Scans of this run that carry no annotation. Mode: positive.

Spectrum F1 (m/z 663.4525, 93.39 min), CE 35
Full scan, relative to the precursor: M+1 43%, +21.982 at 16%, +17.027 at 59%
{(495.3704,7); (551.3618,52); (607.3555,100)}

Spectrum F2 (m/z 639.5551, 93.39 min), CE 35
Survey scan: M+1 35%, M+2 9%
{(201.1661,10); (369.3766,17); (371.3721,13); (387.1142,32); (388.2258,11); (389.2653,73); (407.2649,21); (611.4695,31); (620.7904,40); (621.5580,100)}

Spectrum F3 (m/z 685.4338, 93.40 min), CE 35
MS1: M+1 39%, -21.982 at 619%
{(311.0956,17); (495.5947,18); (625.3600,38); (635.2612,18); (639.4199,28); (649.0873,25); (653.7914,27); (666.8118,100); (667.7009,44); (668.5784,18)}

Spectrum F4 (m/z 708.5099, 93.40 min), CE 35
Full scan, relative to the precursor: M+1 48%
{(607.3594,12); (608.5064,10); (663.4221,100); (664.4099,52)}

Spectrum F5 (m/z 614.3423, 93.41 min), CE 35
{(227.2091,100); (483.4726,13); (526.5739,12); (567.6778,22); (568.6795,13); (569.7039,11); (578.3400,12); (595.6937,54); (596.6218,70); (597.4532,70)}

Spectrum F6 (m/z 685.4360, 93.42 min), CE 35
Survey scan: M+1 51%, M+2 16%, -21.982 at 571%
{(363.2895,17); (471.0401,14); (581.5814,14); (625.5930,29); (627.3192,30); (639.4848,61); (648.7084,21); (649.4805,28); (666.8063,100); (667.6920,86)}

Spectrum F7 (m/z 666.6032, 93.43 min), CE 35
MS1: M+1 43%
{(296.2160,10); (311.3289,9); (497.5252,12); (553.3886,36); (554.4560,52); (609.8557,67); (610.5197,100); (631.1607,22); (648.2959,72); (649.4307,27)}

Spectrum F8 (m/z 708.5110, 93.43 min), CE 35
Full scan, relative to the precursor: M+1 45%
{(607.3685,13); (608.3853,7); (663.3844,100); (664.5016,54)}

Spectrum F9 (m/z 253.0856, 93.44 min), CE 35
{(123.0770,10); (128.9701,10); (150.9850,100); (151.9443,10); (195.1492,26); (211.0569,11); (212.0091,11); (225.0592,28); (235.1414,43); (238.0442,19)}

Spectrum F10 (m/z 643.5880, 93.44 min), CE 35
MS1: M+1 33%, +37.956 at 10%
{(446.5458,31); (545.5486,32); (567.2052,33); (568.9175,37); (585.5722,38); (597.1277,47); (599.6103,27); (607.3106,30); (624.7285,50); (625.7315,100)}

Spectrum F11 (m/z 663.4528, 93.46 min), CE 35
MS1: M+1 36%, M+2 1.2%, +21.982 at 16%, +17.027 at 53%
{(495.3354,4); (551.3413,42); (552.4615,14); (607.4008,100); (608.5010,29)}

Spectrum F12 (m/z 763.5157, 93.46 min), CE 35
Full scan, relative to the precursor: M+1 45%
{(459.4221,42); (547.3829,49); (594.5740,42); (675.4208,55); (704.2225,64); (727.4644,52); (731.5195,39); (744.7052,68); (745.8845,100); (746.7619,68)}

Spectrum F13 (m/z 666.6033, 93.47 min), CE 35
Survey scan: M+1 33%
{(269.2994,6); (553.2211,21); (554.4614,19); (606.2651,14); (609.5053,48); (610.5223,100); (630.1472,6); (631.0242,6); (648.4742,42); (649.7001,9)}

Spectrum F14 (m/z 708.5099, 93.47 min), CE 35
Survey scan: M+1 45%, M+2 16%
{(607.3711,17); (608.5043,16); (663.3754,100); (664.4514,83); (690.9398,3)}

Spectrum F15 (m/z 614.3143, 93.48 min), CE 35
{(227.1975,100); (353.1909,17); (509.5292,15); (541.7214,16); (567.6876,46); (568.6876,17); (577.3245,13); (595.2792,29); (596.1987,82); (597.3276,77)}

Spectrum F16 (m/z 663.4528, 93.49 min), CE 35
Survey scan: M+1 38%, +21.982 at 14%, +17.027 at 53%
{(495.3367,4); (551.3351,42); (552.4285,18); (607.3600,100); (608.3846,38)}

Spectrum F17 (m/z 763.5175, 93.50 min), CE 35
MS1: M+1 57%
{(293.2143,19); (391.1865,17); (465.2997,15); (475.4096,15); (508.1520,15); (606.5615,14); (645.4642,17); (705.5015,15); (745.2772,100); (746.4860,19)}

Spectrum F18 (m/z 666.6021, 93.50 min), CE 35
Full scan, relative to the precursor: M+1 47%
{(497.1797,6); (552.5239,7); (553.3117,16); (554.2605,42); (606.0838,5); (609.4066,26); (610.5003,100); (630.4343,8); (647.9541,13); (648.5839,28)}

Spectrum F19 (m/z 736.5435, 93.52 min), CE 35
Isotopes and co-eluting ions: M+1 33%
{(425.1311,36); (580.3453,34); (652.7411,28); (663.4362,74); (665.7202,51); (678.9478,31); (679.6966,37); (717.9587,65); (718.8629,100); (719.7971,42)}

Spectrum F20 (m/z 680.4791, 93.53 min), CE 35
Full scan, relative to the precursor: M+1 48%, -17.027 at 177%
{(319.3154,37); (509.5421,25); (592.6783,24); (616.3942,28); (621.3186,38); (623.1143,36); (634.7820,58); (661.8233,68); (662.4802,100); (663.6794,25)}

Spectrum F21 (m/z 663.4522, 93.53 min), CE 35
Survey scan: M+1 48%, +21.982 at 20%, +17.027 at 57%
{(495.3479,4); (551.3340,40); (552.3699,29); (607.3467,100); (608.4099,60)}

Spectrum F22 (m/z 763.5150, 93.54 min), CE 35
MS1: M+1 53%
{(490.9706,30); (575.2446,41); (603.5128,38); (662.3997,40); (708.2591,40); (717.1618,41); (718.1786,40); (719.8232,39); (744.7704,72); (745.4594,100)}

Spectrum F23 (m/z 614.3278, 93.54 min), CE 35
{(227.2105,100); (283.1051,10); (525.6140,10); (565.3266,8); (567.9105,27); (569.5602,16); (577.6021,12); (595.6544,43); (596.5291,16); (597.4046,54)}

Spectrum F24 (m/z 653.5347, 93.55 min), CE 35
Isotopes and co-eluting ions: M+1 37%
{(385.2484,3); (387.1633,5); (389.4743,4); (403.2635,5); (425.2967,3); (439.4636,4); (595.6471,5); (599.6077,6); (634.7715,14); (635.6400,100)}

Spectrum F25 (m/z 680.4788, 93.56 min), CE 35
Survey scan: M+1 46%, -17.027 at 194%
{(430.1490,16); (509.9321,8); (603.7050,9); (619.9299,21); (620.6993,10); (634.6149,13); (643.5048,10); (661.6063,44); (662.5583,100); (663.7179,12)}

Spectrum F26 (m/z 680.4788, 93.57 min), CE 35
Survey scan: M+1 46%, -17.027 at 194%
{(477.3076,36); (493.3510,16); (527.0665,18); (621.4584,38); (625.2990,19); (635.5288,25); (645.3779,27); (662.6014,49); (663.6258,100); (680.4697,20)}

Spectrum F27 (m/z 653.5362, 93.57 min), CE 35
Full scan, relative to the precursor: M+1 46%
{(323.1490,4); (387.2418,3); (389.3367,4); (401.2991,4); (403.2726,7); (443.4515,4); (599.5782,5); (634.9671,26); (635.6411,100)}

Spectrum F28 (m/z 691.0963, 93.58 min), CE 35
{(383.4654,22); (435.6579,30); (438.4229,23); (471.3676,24); (503.4584,25); (631.3016,35); (645.6330,25); (672.9200,100); (673.7447,46); (681.5267,42)}

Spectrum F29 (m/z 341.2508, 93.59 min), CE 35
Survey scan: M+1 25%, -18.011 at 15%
{(121.0644,5); (135.0894,5); (143.0561,4); (159.0484,4); (169.1049,3); (173.0763,8); (247.2661,7); (305.3477,5); (323.2033,100)}

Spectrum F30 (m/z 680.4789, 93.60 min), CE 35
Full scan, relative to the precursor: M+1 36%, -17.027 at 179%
{(375.2643,25); (443.1954,36); (509.4828,25); (592.4891,41); (620.5988,31); (634.0488,22); (636.4238,19); (644.0606,19); (661.7717,87); (662.6859,100)}

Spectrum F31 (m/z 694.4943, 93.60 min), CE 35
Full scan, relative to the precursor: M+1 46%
{(607.4233,9); (663.4698,100)}

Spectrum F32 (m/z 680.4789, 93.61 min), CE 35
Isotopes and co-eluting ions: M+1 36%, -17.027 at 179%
{(324.3022,23); (430.2584,13); (476.4393,11); (595.8683,12); (621.2020,15); (635.6686,12); (645.4158,15); (662.6249,22); (663.6109,100); (664.5038,13)}

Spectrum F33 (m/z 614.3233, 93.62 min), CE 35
{(227.2161,97); (547.6889,19); (567.7511,46); (568.6930,27); (569.5478,18); (578.5824,21); (586.1616,15); (595.4440,33); (596.3616,70); (597.4304,100)}

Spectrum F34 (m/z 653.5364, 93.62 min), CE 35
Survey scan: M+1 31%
{(323.3647,3); (387.3012,5); (389.2629,3); (403.3799,7); (443.4487,4); (565.6319,3); (634.7514,13); (635.6230,100)}

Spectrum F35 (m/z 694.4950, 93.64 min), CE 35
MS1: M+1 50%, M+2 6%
{(607.3776,7); (663.4004,100)}

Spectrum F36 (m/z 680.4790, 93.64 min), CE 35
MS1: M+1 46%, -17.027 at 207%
{(433.6700,22); (533.6125,14); (537.2656,9); (549.1144,12); (637.4688,11); (645.1303,12); (649.6945,11); (654.5161,10); (662.5414,24); (663.4799,100)}

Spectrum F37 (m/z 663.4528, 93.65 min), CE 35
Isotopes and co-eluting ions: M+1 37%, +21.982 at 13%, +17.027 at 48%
{(551.3246,13); (552.3278,41); (553.3267,27); (607.3139,11); (608.4017,100); (609.3881,64); (646.7552,5); (647.5521,5)}

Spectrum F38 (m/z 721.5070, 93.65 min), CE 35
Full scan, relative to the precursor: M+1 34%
{(262.1266,17); (365.3171,17); (463.3882,17); (533.4009,19); (660.6189,34); (661.6734,37); (671.4976,16); (685.7592,28); (702.9999,100); (703.8854,68)}

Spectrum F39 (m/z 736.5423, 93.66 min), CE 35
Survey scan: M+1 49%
{(369.1119,42); (378.4545,34); (389.3700,34); (397.4021,31); (663.6440,48); (676.6127,38); (691.3825,39); (692.3342,48); (717.6594,36); (718.7924,100)}

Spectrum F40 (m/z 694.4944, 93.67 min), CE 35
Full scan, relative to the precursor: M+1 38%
{(607.3732,7); (663.4700,100)}

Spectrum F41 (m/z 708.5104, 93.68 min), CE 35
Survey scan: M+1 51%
{(607.3253,12); (663.4636,100)}

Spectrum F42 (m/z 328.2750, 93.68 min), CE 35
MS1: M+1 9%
{(128.9530,6); (143.0500,5); (213.1619,6); (228.2429,7); (249.1250,8); (250.1970,7); (282.3009,6); (292.3122,5); (309.2564,61); (310.2574,100)}

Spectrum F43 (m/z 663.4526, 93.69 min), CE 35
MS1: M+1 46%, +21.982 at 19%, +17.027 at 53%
{(496.3612,5); (551.4560,10); (552.4034,49); (553.3296,28); (607.8382,38); (608.5198,100); (609.4242,61); (646.7908,4); (647.6149,8)}

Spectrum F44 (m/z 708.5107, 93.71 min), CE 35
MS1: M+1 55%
{(607.3505,19); (663.3938,100)}

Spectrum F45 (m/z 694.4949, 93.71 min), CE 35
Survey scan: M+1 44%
{(607.4335,7); (608.4848,4); (663.3965,100); (664.4555,75); (677.0002,3)}

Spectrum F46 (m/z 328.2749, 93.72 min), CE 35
{(129.0498,5); (143.0578,5); (155.0938,5); (212.9572,6); (227.2075,6); (249.1634,6); (250.2862,7); (282.3093,7); (309.2115,57); (310.2204,100)}

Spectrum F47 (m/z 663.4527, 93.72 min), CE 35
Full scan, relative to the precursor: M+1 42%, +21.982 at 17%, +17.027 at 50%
{(496.3700,4); (551.4524,11); (552.3872,45); (553.4871,25); (607.6182,21); (608.4164,100); (609.4022,64); (646.6747,4); (647.6685,4)}

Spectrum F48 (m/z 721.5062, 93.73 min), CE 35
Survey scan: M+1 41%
{(306.1879,19); (473.1310,23); (561.8299,21); (591.5852,26); (623.2924,30); (643.5839,24); (661.9804,38); (663.4785,38); (702.5556,63); (703.3683,100)}

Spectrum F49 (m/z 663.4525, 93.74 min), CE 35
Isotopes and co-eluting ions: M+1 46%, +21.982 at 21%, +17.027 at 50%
{(495.4081,8); (551.3361,57); (607.3810,100)}

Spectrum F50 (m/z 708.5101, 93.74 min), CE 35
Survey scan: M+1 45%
{(607.4445,19); (663.3924,100)}

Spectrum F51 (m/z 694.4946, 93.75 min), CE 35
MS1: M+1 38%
{(607.4451,5); (608.4202,4); (663.4254,100); (664.4763,70)}

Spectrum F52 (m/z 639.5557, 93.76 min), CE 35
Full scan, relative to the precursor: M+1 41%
{(369.3731,16); (371.2465,21); (387.3373,37); (389.3204,100); (406.6824,39); (407.2981,22); (579.5784,12); (611.6050,31); (620.8225,48); (621.6631,93)}

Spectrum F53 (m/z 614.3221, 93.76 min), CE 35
{(227.2174,36); (481.5674,19); (567.4369,23); (569.6402,33); (577.5329,20); (581.3608,24); (583.2958,35); (595.4930,93); (596.5468,100); (597.5214,35)}

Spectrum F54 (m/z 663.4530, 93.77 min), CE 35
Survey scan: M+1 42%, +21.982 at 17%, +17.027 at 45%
{(495.3917,6); (551.3419,53); (607.3843,100)}

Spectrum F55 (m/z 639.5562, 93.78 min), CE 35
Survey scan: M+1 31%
{(205.0075,16); (219.0140,16); (371.3600,20); (387.1946,16); (389.3372,81); (404.8873,15); (406.3736,21); (407.1154,25); (611.6083,21); (621.4431,100)}

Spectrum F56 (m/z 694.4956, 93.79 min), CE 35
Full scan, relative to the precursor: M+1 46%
{(607.3860,6); (608.3467,7); (663.4034,89); (664.4360,100); (677.5344,3)}

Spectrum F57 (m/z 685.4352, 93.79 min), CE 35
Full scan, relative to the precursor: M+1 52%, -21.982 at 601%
{(239.0595,14); (309.0235,13); (468.3498,16); (627.0280,14); (639.1678,41); (643.7398,18); (649.4590,17); (666.8547,53); (667.6677,100); (668.6174,14)}

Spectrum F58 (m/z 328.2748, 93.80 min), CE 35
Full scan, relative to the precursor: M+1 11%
{(129.0111,8); (143.0025,5); (155.0186,5); (213.0640,8); (227.1404,7); (250.2710,7); (282.3339,5); (291.2815,6); (309.2484,59); (310.2287,100)}

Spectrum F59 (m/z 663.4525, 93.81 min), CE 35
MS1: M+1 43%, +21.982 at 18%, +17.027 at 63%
{(495.3608,8); (551.3068,50); (607.3547,100)}

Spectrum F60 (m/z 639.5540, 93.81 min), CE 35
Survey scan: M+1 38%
{(369.3273,12); (371.4237,14); (387.1282,29); (388.3093,12); (389.2735,50); (406.8111,48); (611.5601,27); (620.5128,18); (621.5212,100); (622.5473,11)}

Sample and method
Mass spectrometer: LTQ-FT (Thermo Fisher Scientific)
Sample: blank injection
Study: LC-MS analysis of parsley
Repository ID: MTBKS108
